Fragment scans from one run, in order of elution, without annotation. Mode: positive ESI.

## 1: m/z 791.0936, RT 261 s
193.030 15
195.053 14
200.008 16
213.062 15
215.020 15
241.034 16
244.131 17
253.949 14
259.035 13
273.040 22
274.045 13
283.027 15
285.025 14
301.039 18
302.039 24
302.068 14
303.032 18
305.033 13
308.027 59
312.155 18
371.003 22
389.021 16
391.008 16
404.026 21
407.029 100
408.037 28
408.916 14
409.020 67
428.062 15
474.959 14
499.492 14
502.513 14
599.061 29
600.070 18
601.033 13
601.063 13

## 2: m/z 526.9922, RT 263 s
95.067 24
131.026 19
142.940 23
169.019 26
176.972 21
177.057 26
187.992 25
193.031 19
203.073 21
215.016 71
216.025 30
217.014 36
221.039 29
234.990 19
237.001 100
239.001 23
249.030 19
255.024 29
269.028 24
270.900 20
284.062 24
285.099 24
289.067 29
316.091 21
317.060 30
318.064 22
333.063 21
334.108 22
334.978 34
335.092 23
337.093 28
367.141 25
379.105 23
428.037 23
429.066 25
510.924 26

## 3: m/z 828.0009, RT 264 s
179.028 28
193.031 40
210.064 26
215.019 88
221.948 25
252.974 25
292.060 24
328.945 49
330.008 36
340.996 24
346.961 81
350.920 68
350.946 42
368.926 24
377.087 26
405.010 30
407.038 41
408.032 36
423.004 65
424.011 52
428.938 38
443.959 36
444.996 30
445.948 25
450.072 25
489.692 35
489.996 26
490.172 33
495.672 29
520.972 100
521.967 45
530.521 27
542.940 32
542.977 54
637.010 39
638.988 49

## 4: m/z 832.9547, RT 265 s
142.935 35
205.845 25
210.059 41
215.017 100
216.026 25
236.996 46
330.003 33
334.959 26
340.980 23
346.961 25
349.017 25
350.918 43
351.037 36
368.935 37
389.001 24
393.990 23
406.980 24
425.088 24
444.982 48
445.938 29
446.999 25
449.959 57
450.038 25
450.972 23
451.969 36
452.500 24
464.972 32
500.004 25
521.987 25
523.995 34
526.990 26
542.951 35
548.104 25
638.969 33
641.109 26
735.817 25

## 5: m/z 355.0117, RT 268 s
109.050 29
124.988 29
128.039 33
129.054 33
132.064 36
138.053 36
138.996 34
148.043 31
154.961 29
159.027 31
160.090 29
160.112 36
161.060 36
162.067 30
163.024 31
175.029 33
175.120 30
181.056 36
186.085 30
193.039 30
195.114 33
205.079 36
211.938 47
217.022 29
221.017 50
221.119 36
225.971 33
241.058 37
247.101 36
249.118 31
256.146 40
262.042 33
294.147 36
341.087 44
353.151 41
355.014 100

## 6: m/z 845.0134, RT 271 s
63.962 32
116.047 45
215.067 37
272.999 47
313.664 37
315.993 32
319.012 39
326.995 41
363.042 35
398.100 41
407.024 34
409.018 56
409.499 41
430.505 43
457.497 37
461.111 34
463.137 32
465.996 32
468.050 36
472.496 36
478.976 50
482.922 32
492.221 32
497.033 40
514.964 33
515.018 35
553.589 37
554.523 34
562.561 42
617.018 39
619.020 34
649.019 39
650.005 33
723.973 34
807.990 100
824.005 32

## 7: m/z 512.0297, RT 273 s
124.995 67
127.002 46
129.015 48
148.062 45
165.980 44
175.020 41
178.016 44
182.995 52
188.014 45
196.007 47
204.086 41
208.062 51
214.936 45
215.020 50
231.995 44
233.007 46
256.904 41
257.115 42
308.021 66
316.102 54
318.073 47
319.008 66
319.106 84
319.999 74
321.000 41
321.033 50
323.054 72
324.060 42
393.988 52
417.030 55
423.008 100
423.994 49
440.985 43
441.988 57
452.168 43
496.160 43

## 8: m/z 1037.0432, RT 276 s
197.027 21
215.015 50
216.014 19
407.042 44
408.040 21
460.951 67
461.478 23
461.969 35
462.953 31
477.692 20
478.969 54
482.952 26
497.503 24
513.521 22
519.078 19
521.977 20
530.498 20
538.019 22
538.506 22
562.565 21
569.012 21
580.467 20
600.260 24
630.536 21
648.522 20
650.019 33
652.035 22
652.984 98
653.980 40
656.670 22
657.063 22
658.990 39
734.422 21
751.538 19
845.009 100
846.018 31

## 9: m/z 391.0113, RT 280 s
97.031 41
102.116 46
121.071 33
129.023 29
136.040 37
139.013 35
145.029 32
147.069 44
149.014 33
150.048 40
151.991 39
154.047 29
166.000 36
180.102 39
192.024 38
198.036 34
200.123 30
205.024 34
205.044 33
211.015 40
212.009 100
215.010 74
215.058 36
217.131 30
240.139 38
281.020 32
293.009 50
293.997 36
295.137 31
296.156 37
319.989 36
327.005 33
329.051 30
336.014 40
357.062 40
372.986 36

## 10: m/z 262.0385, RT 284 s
96.115 36
114.061 66
128.965 40
129.004 37
132.007 46
136.079 38
136.992 43
150.065 46
153.032 40
158.046 37
158.076 42
161.040 52
164.043 40
166.028 38
167.004 37
175.027 100
180.104 39
182.005 46
184.052 46
192.007 41
198.010 45
198.978 39
200.083 40
200.142 40
209.043 48
216.027 52
216.986 73
217.014 38
221.018 40
232.040 44
235.001 64
240.038 46
242.016 43
245.092 38
256.029 43
262.037 64

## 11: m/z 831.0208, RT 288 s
215.020 35
217.017 21
227.765 21
236.991 27
248.996 19
249.034 19
256.029 22
270.964 36
328.956 21
340.977 27
363.979 24
370.059 20
374.984 19
385.959 18
426.980 29
444.990 100
446.017 24
446.985 36
447.074 19
447.997 26
449.004 29
450.999 32
451.500 20
464.967 22
484.528 20
539.972 21
542.001 32
545.530 23
547.520 20
557.038 21
568.069 23
637.016 43
637.532 19
638.009 24
638.993 58
641.185 18

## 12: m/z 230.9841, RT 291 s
84.963 32
120.006 34
125.002 35
127.098 39
133.990 34
135.001 34
136.997 43
147.084 32
147.997 50
151.019 38
153.011 41
153.030 37
156.998 34
159.996 45
165.993 43
168.000 40
175.033 34
177.001 65
179.998 100
181.993 34
182.012 35
184.978 35
188.972 40
189.004 93
191.004 59
193.089 34
194.140 34
198.008 82
200.008 44
210.032 35
211.979 38
212.005 72
212.092 38
212.132 35
215.012 43
221.014 34

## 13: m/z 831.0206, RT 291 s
87.076 15
109.985 16
126.134 14
154.969 19
212.080 14
215.014 25
238.927 16
252.963 14
258.975 14
259.019 23
315.085 15
356.322 17
356.401 16
369.045 16
409.017 17
428.956 17
430.179 19
443.530 16
444.988 100
446.002 21
446.967 40
449.465 16
449.991 16
464.379 16
541.501 15
546.993 15
548.813 15
606.498 17
636.049 15
637.007 21
638.015 35
638.485 16
638.990 25
640.005 15
640.063 19
644.041 18

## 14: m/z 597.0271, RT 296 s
145.032 13
177.012 14
178.016 12
180.003 12
181.999 13
189.005 20
189.036 13
189.993 12
190.066 15
198.014 13
198.075 11
200.011 14
210.012 10
212.007 18
212.048 11
230.984 11
234.032 19
234.999 10
255.038 11
302.292 10
307.041 12
308.019 100
309.026 11
320.010 12
390.040 12
402.006 11
404.033 11
404.998 16
407.024 23
409.010 27
416.921 11
420.049 11
423.002 31
423.996 11
500.466 11
502.924 11

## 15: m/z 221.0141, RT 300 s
71.998 42
113.041 49
124.037 42
130.981 39
134.966 39
136.930 41
139.995 51
142.006 42
143.978 43
148.014 49
151.002 38
154.966 43
154.984 38
155.007 45
155.033 40
158.044 49
159.977 44
160.009 38
166.978 47
167.209 48
168.007 47
168.041 41
170.997 54
176.124 50
182.977 41
185.999 49
186.077 50
186.985 49
188.999 100
189.989 39
191.008 45
191.993 45
197.991 50
198.997 38
202.114 38
204.922 44

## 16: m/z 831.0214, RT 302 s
212.058 38
215.011 40
229.027 41
230.049 52
258.973 42
270.969 66
272.017 41
289.176 44
311.102 38
322.102 40
356.969 66
370.981 46
376.999 39
444.998 96
445.980 73
446.957 100
448.064 52
448.972 40
449.132 58
460.066 44
467.023 38
482.053 39
543.006 41
564.472 50
577.510 43
580.472 43
580.946 39
638.993 72
639.108 45
639.164 42
641.011 52
642.904 49
681.705 57
741.672 46
758.981 42
831.023 86

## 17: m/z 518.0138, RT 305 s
56.080 38
114.065 37
130.036 34
138.999 36
144.066 42
154.200 38
160.989 36
190.072 35
198.044 35
212.060 44
216.937 36
230.973 47
252.115 39
256.994 53
277.104 37
286.002 38
297.091 33
299.054 38
304.044 35
323.052 33
324.966 43
326.990 100
330.995 34
335.995 96
351.198 33
358.043 33
358.980 41
400.969 41
423.007 58
423.937 39
433.075 37
455.187 35
455.980 35
460.955 36
477.115 36
512.426 36

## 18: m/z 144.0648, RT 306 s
88.949 9
98.092 31
98.978 51
102.052 21
106.963 59
114.021 61
115.010 57
115.046 55
115.967 51
115.999 40
124.032 25
124.974 59
126.056 53
126.971 45
128.979 23
134.004 34
134.945 43
139.997 43
140.985 46
142.021 56
144.065 100

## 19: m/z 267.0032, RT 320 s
87.934 38
95.056 34
117.017 42
119.039 32
126.031 36
133.033 29
133.065 41
134.027 30
137.045 100
153.939 37
156.983 30
164.003 30
167.045 35
169.035 30
171.050 35
186.018 33
192.038 34
196.977 30
198.030 37
203.082 38
205.096 40
209.940 43
209.997 32
212.013 34
221.039 30
221.075 30
224.143 31
229.030 30
230.945 32
232.083 32
238.055 45
240.023 30
246.111 52
249.954 30
252.080 33
265.107 32

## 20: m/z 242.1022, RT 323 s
98.061 70
98.976 68
113.025 73
120.096 67
122.019 77
129.099 66
134.940 88
156.100 66
167.011 85
170.966 73
171.081 70
174.989 71
176.956 68
187.093 75
187.962 71
190.089 75
191.982 82
192.978 88
193.058 64
194.963 90
197.027 81
198.989 100
200.088 70
203.035 67
203.073 77
208.016 73
208.947 66
209.099 95
209.977 71
212.100 73
213.036 63
219.794 84
219.953 64
222.132 64
239.964 67
240.081 68

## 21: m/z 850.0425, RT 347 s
125.875 30
137.039 34
174.056 35
210.767 32
236.037 28
246.139 28
263.009 39
273.025 32
371.080 29
383.045 30
412.070 32
416.044 27
451.495 34
509.101 30
527.982 28
548.072 28
554.496 34
593.924 27
606.635 27
606.933 34
614.038 30
619.926 30
661.100 35
677.174 27
683.533 37
693.158 30
726.516 32
732.983 30
745.043 29
748.281 30
749.195 29
754.702 30
807.800 31
807.997 100
809.088 27
850.042 58

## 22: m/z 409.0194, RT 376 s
132.986 23
136.054 23
137.050 24
150.990 25
153.041 27
155.017 32
160.972 24
163.011 46
163.088 27
166.975 27
171.872 23
209.988 28
215.015 100
215.105 30
229.030 36
236.936 27
237.040 24
244.031 25
249.005 25
257.045 27
258.967 24
260.066 29
270.059 31
277.127 29
284.012 27
284.072 26
294.045 25
319.009 28
321.064 27
323.119 24
333.009 25
336.666 27
349.075 25
360.428 27
391.049 26
391.179 26

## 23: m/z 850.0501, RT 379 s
274.061 41
293.224 35
299.922 32
317.965 45
342.058 38
370.131 28
381.114 36
381.751 29
400.002 29
402.875 32
405.149 34
415.452 35
430.076 29
437.169 31
445.968 32
491.097 35
532.914 40
542.973 35
543.960 30
558.568 40
587.502 33
590.571 38
613.009 31
649.530 29
655.010 34
661.141 30
662.994 33
665.012 32
672.015 29
676.952 32
676.993 39
704.671 33
744.511 41
808.004 100
812.549 30
825.490 30

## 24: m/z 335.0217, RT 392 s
121.966 31
124.993 30
141.964 30
144.064 28
151.080 35
158.969 46
161.027 32
170.039 29
179.070 30
182.050 30
188.098 29
196.980 30
202.100 29
202.982 33
214.978 28
215.015 100
215.957 30
227.041 45
229.048 32
235.012 32
235.994 31
239.027 32
247.040 30
248.991 39
250.834 37
250.966 29
255.062 30
265.005 30
270.947 41
285.972 33
290.025 29
294.995 32
295.991 32
296.026 30
316.958 29
333.112 34

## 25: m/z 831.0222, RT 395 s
209.045 26
236.993 28
270.986 27
292.999 25
390.028 35
408.971 40
427.322 25
428.965 25
444.987 59
446.042 28
446.956 57
446.999 44
447.125 29
448.084 24
450.999 35
452.108 28
452.975 25
453.958 25
464.975 37
465.986 29
466.082 24
504.062 25
539.075 28
539.992 29
543.066 24
546.454 28
549.983 25
553.000 26
561.505 26
631.995 28
637.025 68
638.059 31
639.004 100
639.996 28
640.990 35
641.038 26

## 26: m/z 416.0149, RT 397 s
99.044 39
111.061 39
132.966 40
150.087 36
158.050 40
168.054 46
176.034 39
180.997 45
181.021 47
199.137 39
203.995 40
210.886 36
212.002 40
215.014 100
221.081 38
223.016 50
225.105 47
227.138 50
228.087 37
229.094 53
230.990 44
247.045 36
275.000 42
283.155 50
284.106 37
308.062 50
312.057 36
315.142 43
318.082 54
320.003 42
321.000 37
323.102 42
328.015 43
351.116 36
358.988 36
380.001 36

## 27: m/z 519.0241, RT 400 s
129.015 21
150.059 19
162.996 21
194.985 19
196.981 31
196.986 19
205.985 36
207.982 19
209.983 22
211.019 25
212.002 19
228.053 24
230.981 37
239.989 69
248.991 22
250.208 19
269.204 20
286.053 22
300.108 20
302.057 19
325.080 21
326.941 22
326.994 85
327.982 21
329.090 30
334.983 36
335.077 22
335.998 42
344.995 21
418.188 19
422.011 22
423.008 100
423.509 81
424.005 35
425.012 20
480.483 21

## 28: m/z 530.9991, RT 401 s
133.993 50
136.061 65
175.023 46
182.031 53
186.080 50
193.029 53
198.974 56
216.013 91
241.056 47
242.072 61
243.048 54
252.055 54
253.034 51
309.103 56
316.124 50
327.988 59
331.813 53
334.975 62
335.988 65
336.075 52
336.662 50
337.042 53
338.043 52
339.034 54
342.058 71
343.061 52
343.074 59
357.991 48
410.156 61
423.013 100
432.218 59
435.018 58
438.959 47
451.009 70
451.081 47
455.514 47

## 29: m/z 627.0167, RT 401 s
148.065 26
157.015 23
183.971 23
200.994 28
228.985 23
230.046 23
241.902 29
248.969 22
269.984 22
270.979 28
275.030 23
275.990 24
300.018 23
314.701 25
324.970 23
329.019 23
334.012 25
334.969 41
336.976 47
343.056 22
344.034 26
346.075 26
348.673 24
360.085 23
406.122 22
420.974 41
423.013 32
424.001 23
432.479 22
434.061 24
436.982 30
438.520 29
438.979 100
440.209 23
529.061 25
531.025 28

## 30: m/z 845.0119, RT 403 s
215.015 45
276.119 47
289.034 49
290.967 54
307.002 42
343.074 48
345.997 42
362.198 42
399.959 50
414.031 43
446.956 56
456.464 53
460.041 47
460.953 100
463.021 45
463.082 55
464.015 45
464.961 98
482.939 45
496.935 45
533.098 45
538.008 61
544.480 43
552.999 45
553.944 45
557.460 48
557.948 44
558.559 56
559.070 57
560.042 45
561.076 46
652.975 76
654.983 69
656.992 65
658.993 45
808.010 94

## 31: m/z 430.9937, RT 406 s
116.070 50
127.004 30
129.022 31
132.984 52
147.021 29
156.988 30
196.054 29
197.091 51
199.058 39
208.009 35
209.951 32
215.009 29
216.978 31
219.098 34
236.123 32
236.996 51
239.100 100
240.040 30
240.118 43
241.055 39
257.096 37
268.106 30
269.099 33
302.019 31
324.142 40
335.966 38
336.048 51
336.101 41
337.126 42
361.993 36
363.269 34
369.163 34
409.020 33
410.026 30
415.971 40
416.174 30

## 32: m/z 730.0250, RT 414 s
136.070 25
217.037 26
319.971 25
340.005 31
345.982 60
351.985 25
354.974 32
358.054 29
363.990 59
372.991 30
423.010 26
438.538 32
440.026 26
441.524 24
441.981 61
442.971 46
443.009 26
443.494 24
443.998 24
444.534 23
447.086 26
447.439 29
450.982 100
451.484 28
462.966 24
528.064 24
530.999 24
535.039 25
536.579 26
537.994 85
538.504 71
538.986 71
540.492 45
541.001 29
676.931 25
726.297 24

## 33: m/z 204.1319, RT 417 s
71.921 32
101.002 24
111.060 24
112.069 27
115.006 28
116.113 26
118.982 29
119.002 31
126.968 29
134.009 28
137.006 31
141.990 30
149.010 27
151.005 36
152.005 32
158.120 29
159.128 25
160.045 32
161.010 34
162.102 29
172.008 29
173.128 31
174.053 27
176.999 35
181.014 25
182.998 32
184.014 27
184.068 25
185.996 35
188.074 24
188.969 24
192.997 28
193.031 33
202.111 26
202.145 28
204.131 100

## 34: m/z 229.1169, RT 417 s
104.004 37
107.082 45
109.029 52
114.072 53
116.068 44
124.955 46
124.991 52
134.004 54
140.077 50
140.982 90
142.089 56
157.020 44
158.051 39
158.091 48
163.055 45
163.088 49
165.068 42
166.052 43
166.090 54
167.809 38
168.991 42
172.099 43
172.130 44
182.002 42
184.111 42
186.992 51
187.066 50
189.004 100
196.923 37
197.124 40
204.996 41
205.997 48
210.084 39
212.010 50
227.075 50
227.111 78

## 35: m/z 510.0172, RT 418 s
139.001 24
154.999 20
157.010 20
157.981 20
161.017 24
167.017 23
176.014 25
180.003 21
188.041 21
190.992 20
197.105 23
212.003 80
213.001 22
219.057 20
220.032 20
222.022 27
223.021 33
242.156 22
284.008 24
293.023 23
308.018 55
315.077 20
315.943 23
316.057 100
316.095 40
317.020 28
317.046 27
319.006 37
320.004 52
320.036 21
335.995 34
368.014 22
416.019 35
423.014 49
424.953 29
438.982 35

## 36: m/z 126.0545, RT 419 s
95.019 29
108.043 41
124.034 37
126.058 100

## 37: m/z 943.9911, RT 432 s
215.018 67
272.106 38
292.088 35
299.061 37
376.069 34
379.207 45
453.974 35
456.206 41
473.954 34
478.963 34
495.208 44
500.043 47
504.991 35
507.080 34
537.492 41
553.074 38
555.495 37
562.061 31
575.214 34
620.981 34
623.009 33
663.009 34
666.609 34
669.996 38
673.594 42
694.452 46
738.453 36
749.120 33
750.094 36
753.218 37
754.228 52
759.732 45
768.091 34
799.048 54
823.001 37
943.981 100

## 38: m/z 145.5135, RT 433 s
63.978 51
98.099 32
101.054 15
106.973 25
110.035 31
110.055 27
110.973 17
112.055 34
115.963 36
115.995 28
118.071 30
122.021 24
122.063 20
123.018 42
124.955 32
124.972 38
124.989 21
125.004 32
126.001 30
126.056 30
126.968 30
129.017 25
130.006 21
132.021 29
133.979 100
134.943 26
135.008 27

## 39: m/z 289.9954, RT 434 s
49.041 46
100.073 62
118.093 55
127.947 48
137.069 50
153.040 100
161.113 53
174.986 66
181.139 51
184.097 45
186.960 46
186.992 43
188.994 46
191.066 45
198.016 48
202.063 45
202.999 54
204.008 49
207.974 47
213.013 55
214.999 45
215.021 50
220.998 48
223.005 46
224.986 47
227.026 46
237.975 51
239.989 44
241.995 52
243.991 52
246.089 49
248.061 47
262.957 47
267.003 62
270.091 45
288.117 45

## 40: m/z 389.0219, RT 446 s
136.011 28
136.042 23
146.006 26
153.035 49
160.040 23
164.998 28
166.003 31
168.986 23
179.103 23
196.093 23
198.066 24
200.033 26
201.021 44
209.004 24
212.002 24
215.016 100
215.052 30
217.014 24
234.948 34
238.141 24
248.055 30
272.999 24
293.026 25
296.029 28
303.070 26
303.095 23
310.745 26
310.972 25
322.052 23
332.980 24
339.144 28
343.999 34
350.954 53
350.986 23
360.070 23
372.127 28

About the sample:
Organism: Mus musculus
Acquired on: maXis
Material: feces
Data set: Autism MIA mouse model 20140808
